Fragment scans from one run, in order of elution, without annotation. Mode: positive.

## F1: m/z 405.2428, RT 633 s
405.2411	100
319.0981	4
281.1135	5
244.1048	11
243.1026	29
243.0629	6
213.0528	4
205.0620	4
170.9559	4
142.0330	6

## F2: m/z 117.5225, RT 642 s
116.0197	100
93.9459	64

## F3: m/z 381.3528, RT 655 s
381.3555	100
313.1446	23
303.1175	14
255.2075	15
207.2097	15
203.0644	14
159.1149	16
157.0877	14
123.1144	15
105.0685	13

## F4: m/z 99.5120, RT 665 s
99.5128	61
97.0098	100
92.9498	9
90.5055	11
88.0037	28

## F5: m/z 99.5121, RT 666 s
98.0094	40
97.0103	100
88.0037	83

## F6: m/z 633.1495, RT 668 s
633.1503	100
447.1129	2
374.0984	2
373.0995	7
372.0992	3
371.0990	4
357.0685	3
355.0715	2
301.0542	2
299.0613	2

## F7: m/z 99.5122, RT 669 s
98.0065	17
97.0101	100
88.0050	47
78.9991	17

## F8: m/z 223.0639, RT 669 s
223.0627	100
213.0563	7
209.0093	24
208.0310	7
207.0349	15
204.9971	6
200.9716	12
190.9958	5
153.1054	5
123.1104	7

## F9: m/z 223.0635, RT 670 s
223.0635	100
214.9852	12
209.0102	26
207.0341	15
204.1433	8
201.9760	9
200.9755	21
191.0063	24
159.9478	9
82.9461	7

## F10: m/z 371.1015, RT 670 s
371.0996	28
357.0649	34
356.0705	49
355.0694	100
299.0606	20
287.0082	19
285.0106	66
210.9958	12
158.9980	19
91.0590	23

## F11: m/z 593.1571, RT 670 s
591.3382	13
374.0732	14
372.0950	14
357.0672	20
356.0715	42
355.0702	100
300.0623	21
299.0558	26
285.0089	49
239.0933	55

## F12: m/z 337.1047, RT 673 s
337.1058	100
334.8549	10
290.8827	8
274.8306	11
269.0299	7
256.9106	8
242.0632	7
178.9939	7
157.0528	9
95.0828	11

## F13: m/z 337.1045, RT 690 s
337.1054	100
308.9122	12
296.1746	10
288.8685	13
287.9799	13
151.8632	10
111.0587	10
109.1018	24
83.0830	11
76.0733	12

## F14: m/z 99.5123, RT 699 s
99.5137	21
97.0623	7
97.0100	100
89.9427	15
88.5239	9

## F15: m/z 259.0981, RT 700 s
259.0991	100
243.0533	14
229.0517	31
227.0711	17
219.8819	12
215.0728	12
201.0610	15
189.0555	20
161.0592	25
90.9750	18

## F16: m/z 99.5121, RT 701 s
99.5115	100
98.0091	47
97.5094	92
97.0075	97
88.4995	45
78.9974	37

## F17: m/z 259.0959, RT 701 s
259.0993	100
235.9012	8
231.0629	25
225.8907	11
217.8872	9
214.8737	8
203.0428	11
197.0555	10
188.0464	14
146.0348	9

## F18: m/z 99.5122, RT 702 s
98.0084	14
97.0090	100
92.9398	12
88.0012	34
74.9352	12

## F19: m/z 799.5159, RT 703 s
799.5189	100
775.7045	3
637.4614	13
616.8430	3
598.4651	4
543.8068	3
431.1716	3
301.1964	3
296.1034	3
241.1481	3

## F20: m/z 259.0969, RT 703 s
259.0991	100
248.9534	7
241.0782	7
235.8923	8
229.0533	9
217.0520	16
205.0467	6
192.0816	7
177.0547	14
90.9752	16

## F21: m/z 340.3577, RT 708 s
340.3544	100
338.3418	18
338.2046	8
300.1393	8
294.0197	8
282.8152	10
252.8767	9
219.1022	9
135.0975	8
95.0870	9

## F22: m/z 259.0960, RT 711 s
256.8954	50
245.0715	100
241.0889	85
234.8299	48
229.0485	98
202.0626	70
199.0750	46
187.1232	65
131.0451	52
90.9799	61

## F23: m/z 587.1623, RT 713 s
587.1589	100
546.8757	5
545.8937	6
539.0602	6
521.1319	7
504.8848	6
362.8647	8
299.0644	7
284.0318	5
225.0467	5

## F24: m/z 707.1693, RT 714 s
707.1683	100
447.1205	5
431.0753	4
373.0984	6
372.0992	7
357.0667	7
355.0658	4
299.0612	5
226.0405	4
223.0633	5

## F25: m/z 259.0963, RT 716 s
259.0926	100
253.8995	8
252.9042	10
243.0595	8
230.8945	12
229.0504	20
217.0535	9
205.0489	26
202.0235	9
201.0611	9

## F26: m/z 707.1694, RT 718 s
707.1685	100
448.1199	7
447.1109	5
446.1192	5
431.0907	7
373.1013	5
372.0953	8
299.0576	7
283.0284	5
195.1492	5

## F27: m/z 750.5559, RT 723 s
750.5466	100
747.4653	15
710.7294	13
691.3296	12
665.6392	13
641.2810	11
533.0429	11
281.2786	11
184.8845	13
184.0694	20

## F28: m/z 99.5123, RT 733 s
97.0106	100
87.9906	19
87.0034	15
81.9063	15
78.9920	7
78.9617	10
78.9308	10

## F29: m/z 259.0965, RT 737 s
259.1004	100
231.1527	11
229.0482	33
228.0695	11
215.0729	11
205.0492	18
191.0362	11
189.0560	11
169.9672	12
146.0335	15

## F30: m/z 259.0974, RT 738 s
259.0991	100
245.0786	13
243.0625	12
228.8921	14
217.0529	19
205.0462	31
200.0455	13
178.0883	13
175.0468	14
161.0980	12

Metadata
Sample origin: Citrus sinensis
Instrument: maXis 4G
Preparation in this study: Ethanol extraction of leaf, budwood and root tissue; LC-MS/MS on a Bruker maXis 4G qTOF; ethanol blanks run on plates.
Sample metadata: strain: Parson Brown scion; material: Roots; setting: orchard grove; genotype: rootstock Sour Orange; disease rating: 0.5; extract: ethanol
Title: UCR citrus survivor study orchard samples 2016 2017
